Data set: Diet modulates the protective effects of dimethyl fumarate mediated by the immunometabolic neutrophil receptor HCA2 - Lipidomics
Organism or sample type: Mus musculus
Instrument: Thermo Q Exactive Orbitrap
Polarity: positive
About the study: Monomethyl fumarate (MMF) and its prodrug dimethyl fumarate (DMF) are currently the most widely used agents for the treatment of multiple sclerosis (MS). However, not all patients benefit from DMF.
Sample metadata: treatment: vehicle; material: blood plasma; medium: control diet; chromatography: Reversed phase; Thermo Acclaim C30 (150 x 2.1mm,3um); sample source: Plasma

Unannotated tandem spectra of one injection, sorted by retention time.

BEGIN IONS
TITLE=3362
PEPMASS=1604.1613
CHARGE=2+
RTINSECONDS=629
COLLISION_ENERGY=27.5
256.4800 5
278.5269 5
474.2880 6
551.5120 11
573.4866 27
574.4926 11
577.5259 11
599.5019 27
600.4219 7
600.5083 12
673.5189 100
674.5254 44
697.4797 21
698.4939 10
723.4927 33
724.5017 8
756.5521 37
757.5535 16
770.6074 12
782.5714 41
783.5814 18
797.5071 63
798.5076 34
856.5873 64
857.5952 23
858.5853 10
877.5851 7
1697.0277 8
END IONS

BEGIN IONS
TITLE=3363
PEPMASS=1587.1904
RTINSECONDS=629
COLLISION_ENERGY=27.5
125.0001 2
146.9822 10
165.1695 2
172.8012 2
184.0739 100
184.9543 2
185.0780 3
198.0904 3
198.7639 2
223.6159 3
320.3856 3
464.4167 4
570.5250 25
619.9771 3
673.5240 12
674.5198 5
694.5155 16
797.5258 5
END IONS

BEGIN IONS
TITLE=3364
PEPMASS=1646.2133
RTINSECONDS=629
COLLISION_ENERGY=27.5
124.9999 3
146.9818 7
184.0738 100
185.0768 8
673.5215 9
674.5258 4
699.1081 2
797.5043 4
END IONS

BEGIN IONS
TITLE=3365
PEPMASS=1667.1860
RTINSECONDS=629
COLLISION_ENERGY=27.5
128.7176 4
146.9823 30
184.0736 100
201.9541 5
211.2448 5
236.2103 6
242.7986 6
256.7669 6
343.7328 5
384.1580 5
391.3201 6
649.5212 22
650.5264 14
651.5435 8
673.5175 64
674.5245 25
773.5109 13
797.5136 18
798.5190 9
811.4938 8
832.5919 13
856.5871 10
899.0690 8
1051.2039 7
1302.4343 8
1441.0282 9
1447.3339 9
1482.8555 8
END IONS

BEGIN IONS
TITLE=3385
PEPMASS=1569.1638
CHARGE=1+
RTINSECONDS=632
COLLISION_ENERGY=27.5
124.9999 3
146.9822 5
184.0739 100
185.0774 5
198.0891 3
599.5032 4
600.5061 3
723.5014 3
782.5623 3
END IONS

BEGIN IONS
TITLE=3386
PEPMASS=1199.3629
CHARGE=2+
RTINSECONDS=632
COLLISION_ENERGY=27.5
198.0893 6
207.3624 3
333.5473 4
429.6965 4
467.2565 7
541.7560 4
577.5200 30
578.5263 13
599.5031 100
600.5032 30
651.5396 6
673.5190 86
674.5204 38
678.4767 4
723.4950 70
724.4950 23
730.5104 5
782.5695 91
783.5716 36
797.5112 37
798.5107 23
854.7368 4
856.5894 31
857.5864 12
905.1038 5
1036.1691 4
1094.0774 4
1130.0726 5
END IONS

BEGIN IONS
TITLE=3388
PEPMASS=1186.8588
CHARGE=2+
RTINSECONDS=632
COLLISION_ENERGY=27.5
214.2079 11
263.3170 11
319.4979 11
320.1221 11
360.5182 13
375.2760 14
379.8998 17
551.5054 27
573.4890 49
577.5245 27
599.5046 68
600.5078 22
673.5189 90
674.5247 24
697.4863 44
723.4991 67
756.5543 58
757.5541 19
782.5729 100
783.5693 21
797.5135 60
798.5212 21
856.5854 46
857.5867 19
1450.5588 20
2014.2732 23
2097.6707 19
END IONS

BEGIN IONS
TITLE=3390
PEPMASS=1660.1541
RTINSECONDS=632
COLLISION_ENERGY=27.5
119.0999 4
122.9384 4
139.7590 6
146.9818 6
151.6416 5
178.6182 6
184.0739 100
211.8900 5
229.5962 6
262.8956 7
426.5533 8
482.8267 7
632.9795 9
649.5189 8
654.0825 9
1164.1516 9
END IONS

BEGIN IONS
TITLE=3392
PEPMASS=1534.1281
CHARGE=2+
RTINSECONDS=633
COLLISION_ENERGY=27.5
347.2718 23
369.0278 31
476.9206 29
478.3329 47
490.8966 29
504.3457 53
552.8452 27
577.5214 43
599.5085 87
723.4959 66
782.5714 100
783.5763 51
2125.7427 33
2618.0100 36
END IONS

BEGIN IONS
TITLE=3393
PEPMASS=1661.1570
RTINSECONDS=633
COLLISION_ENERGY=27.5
128.9969 4
138.3978 4
144.1661 4
146.9812 5
150.0120 6
184.0738 100
220.4194 7
292.3339 7
409.5110 8
417.5553 8
545.4334 9
618.7037 9
END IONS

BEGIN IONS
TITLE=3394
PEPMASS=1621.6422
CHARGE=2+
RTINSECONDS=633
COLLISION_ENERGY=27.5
233.8333 53
782.5706 100
813.1683 65
END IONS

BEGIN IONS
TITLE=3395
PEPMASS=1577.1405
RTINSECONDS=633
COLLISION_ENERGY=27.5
110.1209 5
146.9822 73
184.0741 37
198.0901 15
282.4501 6
282.6574 6
380.2271 7
387.6119 8
577.5213 36
579.2776 10
599.5035 100
600.5069 37
723.4995 61
724.5007 26
782.5667 54
783.5767 31
870.7426 10
1280.0563 11
1318.0087 9
END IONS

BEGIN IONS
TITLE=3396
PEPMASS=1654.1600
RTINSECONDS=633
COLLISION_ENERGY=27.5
124.6433 30
146.9812 30
162.2441 25
178.8365 33
184.0729 100
189.6003 39
222.6182 33
385.3048 40
405.2462 38
408.7479 44
418.1441 45
645.1123 51
END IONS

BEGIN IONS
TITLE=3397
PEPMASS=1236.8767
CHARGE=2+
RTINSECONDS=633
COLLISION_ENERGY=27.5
194.1857 12
294.9444 15
316.1367 17
322.9384 17
599.5038 38
672.0490 21
673.5179 100
674.5248 36
720.0230 20
723.4944 29
782.5693 30
797.5123 46
856.5872 33
874.9382 23
2052.6545 27
END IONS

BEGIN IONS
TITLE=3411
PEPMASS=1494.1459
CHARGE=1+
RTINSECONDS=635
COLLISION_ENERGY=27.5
125.0002 3
184.0739 100
734.5705 2
760.5894 3
END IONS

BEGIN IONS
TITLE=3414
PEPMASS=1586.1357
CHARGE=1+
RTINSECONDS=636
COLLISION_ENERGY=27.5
125.0003 3
146.9817 3
184.0739 100
599.5086 4
760.5868 3
782.5704 2
END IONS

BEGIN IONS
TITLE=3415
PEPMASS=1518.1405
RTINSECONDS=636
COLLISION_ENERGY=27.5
125.0009 2
146.9823 15
184.0739 100
198.0900 3
552.5070 2
573.4854 3
599.5017 3
600.5076 2
723.4849 3
757.5574 2
782.5677 3
783.5807 3
END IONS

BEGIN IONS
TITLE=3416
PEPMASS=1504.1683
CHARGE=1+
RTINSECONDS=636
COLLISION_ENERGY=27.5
125.0003 4
184.0739 100
185.0770 5
198.0902 2
END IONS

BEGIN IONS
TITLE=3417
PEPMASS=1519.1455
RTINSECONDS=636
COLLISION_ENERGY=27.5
125.0002 3
146.9819 2
184.0739 100
760.5875 4
END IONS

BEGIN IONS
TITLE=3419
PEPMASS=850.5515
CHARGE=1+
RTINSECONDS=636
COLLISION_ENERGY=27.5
71.0857 4
86.0967 40
91.9478 12
91.9541 21
102.9368 3
146.9822 100
183.9811 5
184.0740 8
224.0189 5
309.0794 4
452.0196 4
464.9256 5
577.5209 30
599.5033 76
678.5425 6
723.4999 26
782.5695 22
END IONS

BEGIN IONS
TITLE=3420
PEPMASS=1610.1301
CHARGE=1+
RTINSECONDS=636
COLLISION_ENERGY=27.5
146.9820 100
154.6020 9
163.1288 10
184.0741 18
194.8732 10
198.0895 12
318.3486 12
400.0937 14
577.5200 24
599.5037 81
600.5078 49
723.4994 56
724.4966 34
782.5671 86
783.5776 37
1039.2280 18
END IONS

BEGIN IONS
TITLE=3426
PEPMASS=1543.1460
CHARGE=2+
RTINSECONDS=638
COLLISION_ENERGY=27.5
467.2553 3
577.5203 23
578.5232 12
599.5025 74
600.5057 40
601.5080 2
723.4954 65
724.4988 41
725.5032 2
774.6066 2
782.5691 100
783.5721 69
784.5732 4
1543.1560 5
END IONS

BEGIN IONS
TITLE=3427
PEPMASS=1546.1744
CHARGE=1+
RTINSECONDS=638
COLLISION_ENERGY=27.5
125.0003 2
146.9824 2
184.0739 100
760.5860 3
786.6040 3
END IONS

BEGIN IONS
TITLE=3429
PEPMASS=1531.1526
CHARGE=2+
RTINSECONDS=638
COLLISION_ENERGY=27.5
467.2546 5
478.3308 9
479.3392 4
504.3475 23
505.3503 3
577.5200 23
578.5278 10
599.5031 72
600.5061 28
601.5088 3
723.4962 64
723.6230 3
724.4988 29
725.5028 7
760.5876 48
761.5923 21
772.5883 3
774.6060 7
782.4213 4
782.5685 100
783.5715 54
784.5759 7
1151.8752 7
1152.3572 5
1520.1591 6
1521.1559 4
1522.1863 3
1543.1646 3
END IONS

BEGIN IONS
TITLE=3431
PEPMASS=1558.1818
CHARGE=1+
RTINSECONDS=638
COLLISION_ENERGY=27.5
146.9818 3
162.9556 4
184.0738 100
198.0881 2
721.4655 2
739.4789 2
END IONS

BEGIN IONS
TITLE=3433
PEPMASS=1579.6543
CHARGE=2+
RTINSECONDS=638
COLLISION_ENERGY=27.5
341.5627 8
443.6390 11
540.2173 10
555.9823 10
577.5197 36
599.5023 89
600.5035 20
673.5185 52
674.5221 19
723.4970 77
724.4954 16
727.7148 10
782.5718 100
783.5762 32
784.5836 10
797.5120 31
856.5808 26
1094.6431 11
1131.4847 11
1177.7878 11
END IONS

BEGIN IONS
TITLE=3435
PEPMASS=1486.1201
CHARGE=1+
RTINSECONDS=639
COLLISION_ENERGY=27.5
184.0739 100
649.4993 2
671.2556 2
760.5826 4
END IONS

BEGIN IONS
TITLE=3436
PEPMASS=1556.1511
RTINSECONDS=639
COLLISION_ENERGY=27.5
112.9467 4
127.6910 7
141.0356 6
146.9821 100
184.0740 92
195.1096 6
198.0901 19
212.6499 6
218.5671 7
467.2589 9
575.3320 9
577.5241 32
578.5314 18
599.5029 85
600.5070 31
603.5400 13
625.5223 24
658.3541 8
723.4985 51
724.5039 21
736.5760 8
749.5160 14
782.5641 59
783.5776 23
849.0574 10
1494.2382 10
END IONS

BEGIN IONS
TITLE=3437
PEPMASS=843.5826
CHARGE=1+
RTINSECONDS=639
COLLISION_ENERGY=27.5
60.9085 36
91.9492 100
91.9551 67
110.0726 39
150.9165 52
163.8921 40
297.3284 37
491.5178 40
674.5925 44
END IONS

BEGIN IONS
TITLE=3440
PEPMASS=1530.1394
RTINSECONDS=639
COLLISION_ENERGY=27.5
110.4259 3
126.7894 2
128.8269 2
139.2606 2
139.6691 2
142.8876 3
146.9823 23
165.6899 3
184.0738 100
198.0899 7
335.2886 3
368.8605 3
574.4946 3
577.5236 8
599.5020 19
600.5044 7
723.4929 10
724.4977 5
757.5529 3
782.5648 9
END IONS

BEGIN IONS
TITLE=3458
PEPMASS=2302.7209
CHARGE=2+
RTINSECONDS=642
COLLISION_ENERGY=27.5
577.5203 12
578.5231 2
599.5028 46
600.5067 9
723.4957 48
724.5002 11
774.6035 4
782.5693 100
783.5719 26
1542.1472 10
1543.1561 6
END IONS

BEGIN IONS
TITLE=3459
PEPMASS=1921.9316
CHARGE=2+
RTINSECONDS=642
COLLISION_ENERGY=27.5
467.2523 2
577.5206 15
578.5243 5
599.5031 56
600.5061 15
723.4957 55
724.4998 17
774.6047 3
782.5695 100
783.5724 34
784.5766 4
1542.1473 7
1543.1549 5
END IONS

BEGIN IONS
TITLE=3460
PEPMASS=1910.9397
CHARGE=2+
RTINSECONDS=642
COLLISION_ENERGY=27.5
467.2561 3
504.3446 4
577.5235 13
578.5320 3
585.2454 2
599.5034 51
600.5068 13
697.4843 3
723.4960 54
724.5001 14
729.9898 2
756.5588 4
757.5598 3
760.5881 33
761.5944 6
774.6074 7
775.6087 3
782.4225 3
782.5699 100
782.7188 3
783.5718 29
784.5780 6
1515.7917 3
1520.1615 9
1521.1809 3
1531.1552 4
1542.1531 7
1543.1492 5
END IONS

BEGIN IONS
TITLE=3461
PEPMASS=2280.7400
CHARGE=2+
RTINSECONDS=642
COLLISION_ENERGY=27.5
339.5369 4
348.4655 3
431.7594 3
507.4869 4
705.1075 3
720.8729 4
724.5106 4
760.5861 100
761.5904 26
774.6080 5
782.5728 12
783.5789 5
824.5458 4
1520.1533 24
1521.1711 13
3724.5408 6
END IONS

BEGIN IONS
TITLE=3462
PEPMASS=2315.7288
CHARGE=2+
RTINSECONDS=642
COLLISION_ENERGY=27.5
467.2567 2
577.5207 12
578.5253 2
599.5024 41
600.5082 13
625.5165 9
626.5257 2
723.4951 47
723.6245 3
724.5001 14
749.5076 8
774.6063 3
782.4214 4
782.5694 100
783.5734 29
784.5755 3
806.5707 3
808.5852 18
809.5856 4
1542.1479 8
1543.1519 4
1568.1715 4
1765.7990 2
1992.3538 2
END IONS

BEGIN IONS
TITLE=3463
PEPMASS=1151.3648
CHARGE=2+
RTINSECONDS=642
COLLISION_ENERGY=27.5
169.9374 4
172.2515 5
184.0740 100
249.2205 5
285.7426 6
300.1780 6
352.7118 6
458.6440 7
507.5547 8
577.5247 10
599.5095 26
723.4984 22
724.5001 9
760.5886 14
761.5916 8
782.5754 18
783.5772 10
793.7292 7
1493.2769 9
END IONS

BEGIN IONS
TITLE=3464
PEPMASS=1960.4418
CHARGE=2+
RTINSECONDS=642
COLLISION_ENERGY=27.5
565.6537 4
577.5238 15
578.5242 9
599.5031 76
599.5946 6
600.5046 20
601.5134 5
673.5204 23
674.5216 14
723.4969 53
724.4969 23
725.5066 6
782.5701 100
783.5732 45
784.5853 6
797.5150 12
798.5197 6
856.5786 20
857.5912 9
858.5844 4
953.1766 4
954.9189 4
1018.1771 4
1543.1329 7
2505.3958 5
2842.8059 5
3507.1125 5
3839.1509 5
END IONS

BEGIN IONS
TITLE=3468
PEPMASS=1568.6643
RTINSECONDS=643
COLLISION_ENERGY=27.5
124.9997 2
143.1772 2
146.9821 100
158.7965 3
184.0738 74
188.0083 4
190.3870 2
198.0898 15
265.2552 3
379.5328 3
396.7733 3
409.8030 3
467.2583 6
577.5217 31
599.5032 83
599.5936 7
600.5050 13
603.5345 26
625.5178 70
626.5251 6
673.5215 4
723.4926 41
724.5010 5
749.5103 36
750.5173 4
782.5685 51
783.5699 5
808.5856 30
END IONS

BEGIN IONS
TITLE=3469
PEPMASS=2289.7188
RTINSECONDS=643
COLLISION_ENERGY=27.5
166.4139 11
168.7659 10
184.0740 100
190.7282 11
207.2219 15
246.6425 12
260.8311 12
293.4650 14
500.8854 16
577.5231 17
597.1496 23
599.5059 95
600.5113 19
723.4989 66
724.5049 23
782.5718 97
783.5753 34
835.9879 17
1163.2026 18
1293.1587 23
1313.8438 17
END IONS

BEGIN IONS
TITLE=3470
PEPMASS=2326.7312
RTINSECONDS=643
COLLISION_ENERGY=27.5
172.9915 8
184.0738 55
198.0890 24
198.5418 8
241.2397 12
247.2658 9
361.0235 12
436.7776 12
452.6669 9
577.5206 26
599.5027 77
600.5046 26
684.4540 12
723.5016 62
724.5071 22
782.5724 100
783.5784 29
1199.0575 14
2164.1724 15
END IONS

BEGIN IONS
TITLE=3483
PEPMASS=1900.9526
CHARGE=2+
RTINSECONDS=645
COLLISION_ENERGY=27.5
417.6711 18
599.4984 29
654.6631 22
760.5921 100
761.5925 40
782.5703 29
904.7079 23
1433.8804 26
1607.5347 27
END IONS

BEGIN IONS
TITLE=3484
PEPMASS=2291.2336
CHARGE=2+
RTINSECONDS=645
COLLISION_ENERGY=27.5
472.3737 23
494.1869 30
599.5013 53
665.0507 25
672.2733 27
723.5027 48
782.5810 100
783.5707 40
1323.8033 28
1887.1276 32
2865.8254 32
3148.6267 40
3545.7390 33
END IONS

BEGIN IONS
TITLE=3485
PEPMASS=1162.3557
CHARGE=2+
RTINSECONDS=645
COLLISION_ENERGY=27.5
198.0898 4
467.2561 2
577.5207 33
578.5243 9
599.5028 100
600.5069 27
723.4957 75
724.4996 22
782.5693 90
783.5724 31
END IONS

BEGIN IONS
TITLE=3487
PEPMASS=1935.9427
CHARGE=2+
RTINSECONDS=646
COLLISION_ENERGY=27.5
381.4931 2
451.1249 2
577.5203 16
578.5154 5
599.5038 47
600.5059 14
603.5429 5
625.5170 12
631.7518 3
723.4962 53
724.4957 16
725.5056 3
749.5112 15
750.5154 4
774.6018 3
782.5686 100
783.5717 35
784.5791 4
808.5846 25
809.5890 7
832.5846 4
1542.1487 6
1543.1492 5
1568.1353 6
1569.1798 4
2494.4900 3
END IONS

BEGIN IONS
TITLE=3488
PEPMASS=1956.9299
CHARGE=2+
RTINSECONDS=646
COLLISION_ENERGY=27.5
443.2422 5
466.4790 4
548.5093 6
577.5193 13
599.5011 51
600.5083 9
601.5101 7
625.5188 8
723.4980 52
724.5043 17
782.5696 100
783.5750 34
784.5780 6
899.5275 5
1542.1362 11
1680.8687 6
1770.8772 6
END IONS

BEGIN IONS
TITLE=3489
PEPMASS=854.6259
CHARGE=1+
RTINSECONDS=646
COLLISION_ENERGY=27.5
86.0966 4
91.9485 5
91.9552 3
184.0738 100
END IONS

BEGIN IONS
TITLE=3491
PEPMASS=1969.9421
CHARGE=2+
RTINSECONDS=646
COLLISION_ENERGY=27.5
338.3034 6
410.8814 8
599.5062 40
600.5024 13
603.5453 8
625.5164 9
723.4940 45
724.5043 12
749.5262 8
782.5689 100
783.5657 34
808.5883 16
928.6793 8
1105.2673 8
1120.6055 7
1508.7145 9
2140.7896 10
2163.2332 8
2316.0601 9
2811.3005 12
END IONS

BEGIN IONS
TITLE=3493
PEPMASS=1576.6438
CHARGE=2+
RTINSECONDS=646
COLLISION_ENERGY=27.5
265.2592 8
308.8627 8
364.8345 9
425.6434 10
439.1375 10
577.5193 22
599.5016 65
600.5071 23
649.5139 11
723.4927 70
724.4937 21
782.5684 100
783.5769 33
807.8966 12
1062.7129 11
1882.7856 12
3050.7197 15
END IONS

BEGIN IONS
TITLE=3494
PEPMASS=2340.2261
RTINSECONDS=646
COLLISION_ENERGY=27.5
179.1898 9
183.2082 7
184.0736 58
198.0558 10
198.0893 18
204.5056 10
218.8607 10
245.9938 9
307.1819 11
307.8036 10
467.2530 11
577.5146 25
599.4998 100
600.1027 14
600.5052 18
625.5217 19
649.5212 46
723.4949 62
749.5114 17
773.5167 23
782.5712 89
832.5910 27
1704.2533 19
END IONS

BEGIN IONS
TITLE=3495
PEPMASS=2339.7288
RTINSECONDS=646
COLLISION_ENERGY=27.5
180.3988 11
184.0741 100
198.0888 14
211.0093 12
232.1056 13
254.5287 14
260.7382 13
265.3517 14
429.8925 19
497.7993 16
599.5024 77
600.5098 22
649.5207 51
723.4999 53
773.5120 30
782.5720 60
809.4177 18
926.6165 20
956.6035 21
END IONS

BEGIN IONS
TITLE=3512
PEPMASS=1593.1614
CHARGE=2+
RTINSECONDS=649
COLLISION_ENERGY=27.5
341.3058 4
467.2542 3
506.8542 2
549.4586 2
564.0728 2
577.5207 20
578.5250 9
599.5023 64
599.5939 4
600.5059 32
627.5406 9
628.5436 5
649.5186 100
650.5229 58
651.5320 2
723.4944 57
724.4999 33
773.5112 63
774.5135 41
775.5048 4
782.5697 74
783.5716 54
832.5847 70
833.5895 53
996.5067 2
1843.5126 3
2201.0432 3
2505.2827 3
END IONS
